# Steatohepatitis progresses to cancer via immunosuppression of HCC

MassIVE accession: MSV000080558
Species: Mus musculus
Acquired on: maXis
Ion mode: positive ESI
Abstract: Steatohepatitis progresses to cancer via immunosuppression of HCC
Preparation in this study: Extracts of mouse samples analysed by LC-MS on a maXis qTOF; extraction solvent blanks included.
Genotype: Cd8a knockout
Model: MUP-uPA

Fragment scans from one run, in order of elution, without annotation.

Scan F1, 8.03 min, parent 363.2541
{"ions": [[101.0565,42],[133.1002,54],[162.1352,36],[185.1196,56],[192.1044,47],[201.1670,35],[203.1849,45],[224.0851,38],[226.1835,42],[236.1288,38],[260.2130,45],[265.1421,40],[271.1304,47],[282.1496,35],[289.1935,42],[295.0915,71],[298.2419,35],[302.2119,94],[326.2749,36],[327.2725,47],[339.2431,49],[342.2667,38],[345.2517,50],[348.2032,43],[361.1806,42],[361.2355,344],[361.7141,43],[363.2505,999]]}

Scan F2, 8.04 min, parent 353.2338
{"ions": [[93.0701,56],[99.0814,146],[110.1051,56],[120.0179,40],[139.0406,83],[141.1007,44],[161.0994,44],[167.1075,40],[175.0390,42],[181.0878,480],[184.0806,40],[195.1115,64],[201.0194,67],[209.1188,999],[210.1172,58],[217.1431,97],[237.1897,49],[255.1561,54],[263.2440,54],[263.2820,40],[264.2776,49],[279.1982,128],[289.1814,55],[305.1741,40],[307.1924,524],[310.1756,45],[347.1920,38],[353.2375,271]]}

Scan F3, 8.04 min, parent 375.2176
{"ions": [[115.0411,59],[127.0573,40],[129.0738,45],[137.1354,55],[155.1042,41],[161.1385,40],[164.1620,40],[168.0823,43],[171.1142,57],[175.1469,43],[195.1478,60],[205.1187,43],[209.1280,47],[222.1333,74],[228.9892,40],[241.0912,45],[251.0795,47],[255.2631,47],[269.1056,41],[306.2498,43],[311.1888,48],[313.6731,55],[338.2421,41],[339.2479,76],[355.2372,55],[358.2328,43],[373.2725,98],[375.2154,999]]}

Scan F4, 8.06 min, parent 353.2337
{"ions": [[85.0637,139],[95.0885,87],[110.1070,77],[124.1489,77],[128.0588,92],[135.0834,139],[139.0394,182],[149.1330,74],[163.1097,87],[163.1505,103],[181.0907,252],[184.0756,98],[193.1236,77],[209.1179,999],[210.1205,282],[217.1450,208],[234.0528,90],[255.1718,159],[264.2772,87],[279.2063,90],[296.1858,92],[306.2185,105],[307.1942,688],[308.1950,295],[309.2036,92],[321.2452,177],[351.2491,231],[353.2331,398]]}

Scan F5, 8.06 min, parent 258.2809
{"ions": [[84.9580,120],[95.0857,70],[110.0085,169],[113.0609,78],[126.0323,128],[129.1046,95],[137.0938,45],[147.1194,95],[149.0136,99],[182.1604,124],[192.1074,107],[195.1454,45],[211.1430,111],[217.1149,103],[223.1575,103],[254.1267,74],[258.2817,999]]}

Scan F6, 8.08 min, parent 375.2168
{"ions": [[81.0682,93],[107.0875,106],[139.1094,100],[162.9457,74],[170.0705,90],[191.1106,74],[204.1845,87],[239.2375,84],[243.0713,87],[261.1295,93],[282.1054,74],[285.2519,84],[289.1145,93],[323.2646,84],[327.1177,80],[329.1490,103],[337.2020,106],[338.2180,106],[338.2440,112],[339.2882,125],[344.7169,90],[352.7727,103],[354.2021,90],[356.2904,148],[359.2127,77],[373.2034,212],[373.2744,100],[375.2189,999]]}

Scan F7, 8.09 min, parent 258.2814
{"ions": [[85.1027,110],[113.1327,79],[169.1048,55],[240.1062,98],[241.1952,52],[243.0983,73],[258.2800,999]]}

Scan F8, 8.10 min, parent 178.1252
{"ions": [[99.0778,119],[103.0543,167],[119.0485,293],[149.1317,59],[157.0595,167],[161.0515,67],[161.1310,134],[178.1221,999]]}

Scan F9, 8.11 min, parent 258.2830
{"ions": [[83.0864,81],[85.0991,86],[98.0686,95],[117.0872,78],[149.0133,95],[160.1282,72],[175.1233,69],[182.0829,60],[184.9893,98],[229.1443,95],[240.1530,32],[241.1991,115],[247.1466,92],[255.1603,66],[256.3044,72],[258.2797,999]]}

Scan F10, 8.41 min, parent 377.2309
{"ions": [[119.0528,102],[124.0453,108],[125.1299,69],[141.1065,79],[141.9962,92],[146.0562,82],[147.1176,76],[155.0064,82],[163.1506,59],[169.1074,76],[181.1033,69],[201.1541,69],[231.0680,82],[269.1360,89],[291.1671,105],[324.8391,105],[326.3080,95],[340.0924,82],[343.2721,82],[344.1621,66],[357.2748,79],[359.2152,76],[359.2600,105],[359.2934,62],[361.3266,85],[375.2573,292],[375.3154,79],[377.2289,999]]}

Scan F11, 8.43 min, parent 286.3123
{"ions": [[83.0771,84],[109.0463,66],[109.1039,73],[111.0782,104],[117.0947,70],[134.9973,87],[151.0813,125],[177.0100,87],[185.1056,104],[202.0956,84],[209.1942,111],[211.9607,66],[237.9891,63],[250.2227,90],[257.2364,77],[258.0393,84],[267.1011,80],[275.2630,94],[276.1424,111],[286.3130,999]]}

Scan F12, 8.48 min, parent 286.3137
{"ions": [[85.1027,110],[105.0439,57],[117.0941,54],[136.1219,74],[140.1183,65],[141.1331,105],[145.0529,170],[187.0302,68],[187.0992,59],[194.1235,85],[196.1802,76],[202.1153,105],[248.2522,91],[255.1480,91],[257.2483,241],[264.1192,79],[268.2986,54],[270.0989,68],[284.3480,99],[286.3123,999]]}

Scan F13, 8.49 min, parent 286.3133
{"ions": [[99.1164,74],[111.0774,43],[113.0629,76],[113.0868,47],[123.1189,43],[141.0256,78],[145.0681,66],[162.9295,52],[166.1599,47],[189.0126,45],[199.1821,64],[237.2279,40],[245.0631,83],[249.1288,104],[259.2500,52],[267.1603,121],[267.2640,40],[271.1430,71],[284.3290,33],[286.3152,999]]}

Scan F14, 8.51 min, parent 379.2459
{"ions": [[83.0831,53],[103.0449,63],[131.0851,33],[159.1186,44],[184.1106,42],[208.9825,30],[219.2166,30],[224.2018,53],[241.1810,33],[255.1586,35],[276.1570,39],[280.1879,35],[303.1985,39],[311.3148,65],[314.1625,35],[314.6898,62],[315.1949,49],[315.2204,46],[324.0562,32],[327.2346,49],[334.6737,55],[335.2493,44],[352.2897,42],[363.3153,137],[367.8752,62],[377.2316,208],[377.2691,97],[379.2460,999]]}

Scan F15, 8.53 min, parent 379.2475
{"ions": [[99.0812,68],[117.0684,56],[121.1062,60],[169.1212,58],[177.1227,52],[192.1048,54],[195.1251,106],[197.1863,48],[201.1560,68],[221.1927,50],[227.0602,50],[233.1881,46],[243.0390,54],[250.2039,64],[254.1463,66],[265.1367,58],[275.1918,60],[278.1781,54],[282.2474,48],[299.2034,58],[329.2156,54],[337.2021,48],[347.6591,64],[361.2055,60],[361.2652,48],[377.2274,236],[377.3078,162],[379.2476,999]]}

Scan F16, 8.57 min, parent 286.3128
{"ions": [[97.0971,54],[122.0914,37],[163.1529,39],[185.1078,106],[185.1365,46],[191.1757,52],[210.1978,50],[220.2247,35],[225.0870,50],[257.2487,199],[263.3040,42],[269.2096,39],[286.3143,999]]}

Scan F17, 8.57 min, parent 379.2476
{"ions": [[87.0442,28],[126.0853,40],[128.0466,33],[133.0849,52],[134.1050,25],[145.1007,33],[148.0762,38],[151.0768,43],[161.1012,39],[177.1156,49],[195.1289,107],[198.1404,29],[222.1832,26],[235.2413,29],[262.2171,25],[277.1421,30],[294.2510,40],[300.2136,43],[302.0822,38],[303.1460,39],[336.2886,26],[359.3044,34],[363.3059,39],[374.2357,31],[377.1785,55],[377.2385,83],[377.2853,52],[379.2471,999]]}

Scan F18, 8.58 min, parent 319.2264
{"ions": [[81.0699,65],[83.0836,37],[85.0652,68],[120.0863,58],[134.1062,56],[167.1065,68],[184.0755,72],[187.0341,51],[195.1774,47],[199.1703,63],[202.1091,56],[209.1586,44],[213.1333,65],[218.1584,54],[219.1136,58],[231.2070,63],[275.2072,42],[277.2134,58],[300.2892,75],[302.2255,63],[311.1348,37],[317.2180,77],[319.2254,999]]}

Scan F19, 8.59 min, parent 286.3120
{"ions": [[83.0510,51],[85.1025,168],[103.0691,51],[150.0034,59],[195.1029,62],[210.9739,45],[227.2059,76],[245.2739,62],[257.2502,53],[259.1383,107],[269.0833,53],[269.2969,42],[275.2610,118],[284.3343,59],[286.3094,999]]}

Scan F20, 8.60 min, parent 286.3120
{"ions": [[95.0857,36],[99.1159,55],[121.1021,79],[131.1105,51],[142.0132,40],[157.1346,72],[199.1060,104],[229.0431,57],[230.1271,43],[245.1029,62],[257.2527,79],[263.0071,34],[267.2138,72],[275.1615,55],[275.2552,57],[284.3306,77],[286.3112,999]]}

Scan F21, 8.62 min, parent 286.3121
{"ions": [[83.0853,57],[108.0888,81],[151.1082,67],[151.1488,120],[211.1147,74],[229.1102,92],[257.0447,74],[257.2576,57],[284.3288,81],[286.3095,999]]}

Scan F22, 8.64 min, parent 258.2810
{"ions": [[81.0337,82],[97.1040,82],[156.1429,71],[158.0815,146],[172.1240,116],[175.1189,138],[185.0896,127],[213.0975,67],[258.2807,999]]}

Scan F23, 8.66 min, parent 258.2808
{"ions": [[107.0587,105],[108.0879,75],[157.0169,75],[165.1277,90],[193.1245,64],[209.1115,97],[212.1119,90],[215.1306,45],[241.1580,67],[255.2941,101],[258.2827,999]]}

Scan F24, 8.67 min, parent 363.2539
{"ions": [[96.0864,41],[113.0241,36],[131.0852,33],[156.0535,38],[159.1234,41],[164.0656,34],[171.1410,33],[199.1231,34],[203.0264,33],[213.0754,33],[223.0476,43],[223.1335,36],[238.1726,36],[249.0811,40],[262.0866,56],[264.9428,36],[274.1747,43],[276.1912,38],[283.6969,64],[288.1175,37],[299.2021,44],[335.2028,50],[336.1960,34],[341.2001,33],[353.2112,50],[361.1645,37],[361.2380,522],[363.2528,999]]}

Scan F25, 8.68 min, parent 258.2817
{"ions": [[113.1324,111],[173.0844,88],[184.0575,96],[201.0914,63],[211.1411,159],[258.2807,999]]}

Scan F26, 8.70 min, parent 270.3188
{"ions": [[109.1117,100],[185.1152,104],[189.1135,57],[210.1177,63],[216.1146,74],[218.1459,47],[222.1458,63],[223.1387,63],[238.1582,114],[255.1472,90],[262.3133,63],[270.3219,999]]}

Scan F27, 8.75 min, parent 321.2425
{"ions": [[81.0704,110],[95.0901,72],[97.0663,77],[117.0681,77],[123.0482,64],[126.0996,64],[129.1320,77],[148.1079,77],[151.1125,69],[153.0699,62],[165.1376,67],[193.1254,67],[199.1720,64],[205.1195,59],[205.1651,62],[207.1719,64],[217.1569,82],[218.2002,64],[260.2179,77],[275.2047,103],[283.1795,74],[287.2381,74],[302.6772,69],[304.2156,103],[305.2480,383],[306.2579,151],[319.2276,164],[321.2396,999]]}

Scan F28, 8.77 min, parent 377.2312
{"ions": [[96.0866,35],[119.0907,67],[123.0835,33],[125.1336,49],[138.0442,38],[167.0246,51],[171.1185,62],[180.1346,36],[221.1833,55],[249.1448,57],[253.2677,44],[255.0861,35],[257.1027,35],[265.2458,78],[268.1619,44],[268.2773,40],[269.1974,41],[277.1140,67],[278.2065,33],[283.0960,38],[298.1595,51],[332.1491,33],[334.2884,33],[358.2834,51],[374.7284,70],[375.2357,44],[375.2884,33],[377.2317,999]]}

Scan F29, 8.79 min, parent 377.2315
{"ions": [[102.9846,31],[109.1011,25],[111.0423,24],[131.0036,37],[151.1521,38],[153.0865,37],[165.0930,25],[178.1688,28],[184.0800,37],[185.1267,40],[235.1385,29],[255.1576,29],[273.1043,29],[277.2145,23],[297.1953,39],[304.2815,35],[315.2638,25],[353.1450,25],[357.2600,29],[358.6532,35],[359.2486,38],[361.2860,26],[362.1392,24],[362.2659,24],[367.2246,29],[367.3028,25],[375.2079,31],[377.2340,999]]}

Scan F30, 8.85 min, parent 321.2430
{"ions": [[81.0713,64],[112.0857,90],[113.0995,51],[135.1157,113],[139.0759,66],[151.1125,45],[173.1369,70],[175.1199,68],[196.1430,51],[199.1442,53],[201.1501,55],[207.1313,47],[207.1749,199],[217.1473,113],[228.9899,51],[229.1384,45],[250.2270,55],[257.1917,53],[271.2927,53],[273.1674,58],[277.2632,55],[283.2683,49],[285.1412,51],[291.1642,47],[305.2524,228],[316.9349,78],[319.2263,111],[321.2424,999]]}

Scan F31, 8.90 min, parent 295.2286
{"ions": [[95.0487,125],[98.0533,157],[109.1049,134],[121.0668,120],[123.0828,555],[125.0942,268],[133.0878,139],[135.0830,194],[135.1181,130],[141.0935,111],[147.1201,282],[151.1140,999],[152.1205,259],[177.0955,139],[178.1299,116],[179.0393,125],[179.1392,361],[203.1808,213],[233.2260,213],[249.1863,204],[276.1635,162],[277.2203,597],[278.1908,125],[278.2204,393],[279.2396,310],[288.1418,139],[290.9605,125],[293.2181,906]]}

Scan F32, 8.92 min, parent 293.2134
{"ions": [[83.0844,64],[97.0598,55],[109.1018,141],[111.1161,55],[125.0980,72],[131.0876,66],[136.1212,66],[139.0750,55],[141.0908,55],[149.0777,83],[151.1140,390],[157.1071,83],[163.1453,75],[172.1150,64],[177.1271,105],[178.1235,75],[179.1087,86],[183.1195,61],[192.1384,58],[204.1511,66],[221.1558,58],[255.1451,64],[261.1049,75],[275.1984,66],[277.2222,177],[278.2253,125],[291.1995,61],[293.2119,999]]}

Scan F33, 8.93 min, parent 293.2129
{"ions": [[79.0555,68],[83.0890,79],[95.0516,82],[95.0856,89],[131.0841,84],[133.1040,87],[135.1156,55],[151.1102,126],[152.1212,71],[163.1120,58],[164.1229,74],[165.0981,84],[187.1450,66],[188.0851,68],[189.1189,68],[192.1475,76],[193.1268,89],[195.0924,71],[195.1278,66],[203.1840,163],[221.1882,58],[235.1486,68],[237.1488,92],[252.9728,55],[257.1072,58],[274.1971,60],[277.2217,179],[293.2141,999]]}

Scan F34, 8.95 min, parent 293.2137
{"ions": [[81.0714,78],[83.0817,55],[85.1007,61],[93.0781,80],[112.9714,59],[119.0423,70],[119.0913,93],[125.0986,57],[133.1005,53],[134.1064,65],[135.0868,59],[135.1181,61],[137.1288,59],[151.1143,230],[159.1193,55],[165.1127,53],[175.1551,51],[186.9486,57],[189.1216,51],[203.1689,57],[221.1643,68],[223.1388,51],[231.1855,89],[237.1871,51],[277.1877,72],[277.2169,144],[291.2034,55],[293.2135,999]]}

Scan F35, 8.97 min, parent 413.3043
{"ions": [[83.0851,158],[86.0953,138],[97.0683,109],[97.0982,92],[109.0566,101],[125.0995,95],[136.9315,124],[161.0157,89],[177.1241,86],[182.1064,83],[217.1637,130],[231.0484,101],[233.1611,95],[269.1914,104],[270.2002,86],[277.2142,155],[343.1977,294],[347.1918,107],[361.2051,317],[362.2665,164],[369.1440,86],[370.0783,92],[371.7771,109],[373.2745,92],[393.3203,101],[395.2488,135],[411.2431,170],[413.3057,999]]}

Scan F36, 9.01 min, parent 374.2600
{"ions": [[81.0702,26],[95.0865,41],[97.1012,35],[100.9930,33],[109.1040,59],[111.1173,33],[112.0313,42],[131.0027,143],[133.1027,86],[135.1163,51],[137.1331,73],[149.0164,100],[158.0990,28],[167.0292,40],[223.0505,79],[243.1494,86],[245.2301,99],[263.2344,271],[264.2488,41],[281.2480,28],[319.2008,109],[337.2102,252],[337.2727,45],[338.2114,74],[355.2333,32],[355.2849,77],[372.2867,29],[374.2605,999]]}

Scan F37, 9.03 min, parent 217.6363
{"ions": [[74.9345,88],[86.9738,75],[107.0864,85],[114.9607,78],[119.0009,85],[123.0754,81],[123.1189,257],[129.0470,88],[131.0022,326],[133.1067,85],[137.1028,88],[148.1205,81],[148.9901,91],[149.0137,526],[149.1742,72],[154.1328,72],[161.1349,91],[167.0274,520],[172.9909,75],[175.1504,75],[185.1216,100],[188.1371,113],[193.0994,85],[197.1245,999],[206.1252,927],[207.1299,106],[209.1025,78],[215.1128,85]]}

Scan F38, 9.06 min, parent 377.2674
{"ions": [[84.0791,36],[91.0516,42],[107.0785,39],[114.0274,79],[132.1000,39],[137.1318,39],[149.0110,39],[151.1136,47],[171.1374,42],[198.1232,48],[203.1314,47],[221.1931,40],[223.0500,39],[243.1422,45],[251.0150,37],[254.0498,50],[263.2036,59],[278.2175,40],[287.1977,37],[288.2374,71],[302.2423,57],[335.2276,51],[356.7037,44],[358.2417,50],[374.7703,204],[375.1096,44],[375.2623,159],[377.2685,999]]}

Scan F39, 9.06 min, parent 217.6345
{"ions": [[77.0382,144],[84.0883,84],[108.0692,149],[109.1052,88],[112.9910,84],[131.0030,725],[135.1192,121],[137.1311,74],[148.9917,102],[149.0139,469],[151.0093,88],[155.1126,153],[156.0984,139],[157.0200,98],[163.1495,112],[165.0822,130],[167.0229,311],[170.0959,102],[174.1010,93],[175.1457,98],[197.1196,353],[203.9998,51],[206.1287,999],[207.1085,186],[207.1335,232]]}

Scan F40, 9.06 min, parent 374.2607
{"ions": [[106.0729,103],[109.1009,166],[111.0810,99],[131.0048,318],[163.1508,179],[164.1549,107],[175.1583,157],[177.1315,152],[197.1209,112],[243.1409,130],[245.1954,107],[245.2234,193],[263.2397,282],[319.1935,175],[324.2079,143],[326.0121,134],[331.2233,103],[332.7058,143],[333.2336,107],[337.2051,390],[337.2767,251],[342.7338,112],[347.0494,179],[353.7077,179],[355.2846,116],[355.3754,121],[372.2368,116],[374.2588,999]]}

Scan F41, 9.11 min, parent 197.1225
{"ions": [[79.0516,84],[81.0678,267],[82.9622,91],[95.0856,443],[98.9744,91],[100.9927,95],[109.1055,150],[111.0802,77],[112.9848,59],[121.1016,172],[123.0844,117],[131.0020,629],[132.0048,84],[133.1009,84],[136.0886,91],[149.0140,999],[153.1279,176],[161.1322,73],[163.1490,128],[167.0253,73],[179.1468,110],[185.0401,73],[189.0271,59],[189.1764,99],[193.1601,168],[195.1705,88],[197.1230,801]]}

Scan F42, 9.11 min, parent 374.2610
{"ions": [[81.0691,77],[83.0868,38],[95.0868,58],[109.1035,65],[121.1021,43],[123.1172,80],[131.0017,177],[147.1211,38],[149.0142,92],[161.1335,59],[163.1529,36],[167.0246,32],[175.1478,43],[179.1821,26],[197.1240,114],[206.1277,40],[243.1454,81],[245.2307,174],[246.2329,41],[263.2387,396],[264.2428,86],[319.1956,117],[337.2087,454],[337.2745,126],[338.2120,72],[338.2763,33],[355.2191,37],[374.2603,999]]}

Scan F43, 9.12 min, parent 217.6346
{"ions": [[81.0688,181],[95.0871,189],[109.1059,77],[117.0753,48],[120.0902,60],[122.1045,56],[131.0033,704],[132.0084,48],[133.1013,104],[135.0042,60],[149.0134,711],[151.0077,53],[159.1177,41],[161.1331,48],[163.1476,39],[167.0239,365],[174.0578,56],[181.1631,53],[191.1872,39],[193.1553,82],[197.1207,563],[199.1198,70],[200.7635,46],[206.1025,116],[206.1272,999],[208.1226,73],[210.9198,73],[216.1055,60]]}

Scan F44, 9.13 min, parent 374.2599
{"ions": [[79.0538,31],[81.0689,89],[83.0854,31],[95.0860,66],[123.1168,48],[131.0055,85],[133.1027,36],[137.1332,41],[147.1168,29],[149.0136,59],[153.1329,28],[161.1354,32],[163.1510,48],[167.0270,41],[175.1536,36],[197.1223,38],[206.1253,44],[245.2319,167],[263.2392,492],[264.2448,85],[319.1961,84],[337.2078,375],[337.2754,111],[338.2065,37],[338.2816,38],[355.2210,51],[355.2842,31],[374.2603,999]]}

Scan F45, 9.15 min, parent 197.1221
{"ions": [[79.0552,218],[81.0697,257],[91.0547,105],[95.0807,148],[105.0707,140],[106.0735,87],[120.0015,70],[120.0870,79],[131.0012,345],[132.0065,118],[149.0152,999],[149.1325,126],[151.0182,113],[151.0885,83],[151.1062,109],[167.0254,785],[174.9853,157],[175.1508,118],[193.1968,148],[197.1230,702]]}

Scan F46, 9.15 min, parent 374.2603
{"ions": [[81.0717,97],[95.0861,51],[109.1033,54],[121.1015,58],[123.1193,39],[131.0024,128],[147.1181,54],[149.0143,112],[165.1679,63],[167.0232,35],[175.1476,46],[197.1192,82],[206.1254,81],[243.1441,41],[245.2319,149],[246.2363,58],[263.2380,516],[264.2437,172],[265.2499,35],[281.2473,42],[319.1942,57],[337.2075,380],[337.2763,198],[338.2100,105],[338.2726,59],[355.2221,53],[355.2852,98],[374.2609,999]]}

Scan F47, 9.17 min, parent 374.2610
{"ions": [[81.0683,62],[83.0834,35],[95.0859,47],[109.1004,82],[121.1019,32],[131.0028,170],[138.0922,24],[147.1178,57],[149.0133,80],[165.1321,24],[167.0263,72],[193.1647,25],[197.1192,102],[206.1274,29],[243.1405,38],[245.2272,176],[263.2389,318],[264.2429,77],[265.2495,25],[319.1987,109],[337.2069,407],[337.2754,200],[338.2143,81],[338.2833,39],[355.2209,92],[355.2878,97],[356.2845,24],[374.2611,999]]}

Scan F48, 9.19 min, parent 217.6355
{"ions": [[81.0697,230],[83.9014,43],[85.1038,57],[93.0710,41],[93.8950,43],[95.0835,37],[100.9933,39],[107.0848,61],[120.0944,35],[123.1169,41],[131.0025,512],[133.0971,51],[135.0020,65],[149.0146,481],[153.1326,41],[167.0274,173],[167.1434,43],[168.0275,51],[173.1439,73],[192.1177,63],[197.1216,999],[202.1431,65],[204.1915,39],[206.1294,899],[207.1318,63],[211.1437,47],[214.1638,43],[216.1230,51]]}

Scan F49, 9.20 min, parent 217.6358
{"ions": [[74.9740,44],[81.0688,59],[83.0853,36],[93.0701,48],[101.9974,52],[119.0087,50],[123.1213,63],[131.0014,332],[132.0043,75],[135.1180,59],[149.0145,424],[153.1177,48],[155.0153,63],[165.1672,50],[167.0222,290],[171.0760,59],[175.1541,42],[177.0072,48],[179.1460,50],[182.9245,36],[187.1172,52],[197.1235,719],[206.1275,999]]}

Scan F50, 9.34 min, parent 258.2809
{"ions": [[107.0844,66],[117.0620,72],[123.1184,38],[131.0120,77],[142.0310,66],[150.9707,54],[152.1128,66],[164.9844,61],[170.0769,112],[185.0376,97],[231.2594,77],[237.1429,51],[239.1506,59],[256.2716,199],[258.2844,999]]}

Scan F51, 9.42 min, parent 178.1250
{"ions": [[91.0534,109],[107.0465,109],[119.0489,123],[131.0060,90],[178.1242,999]]}
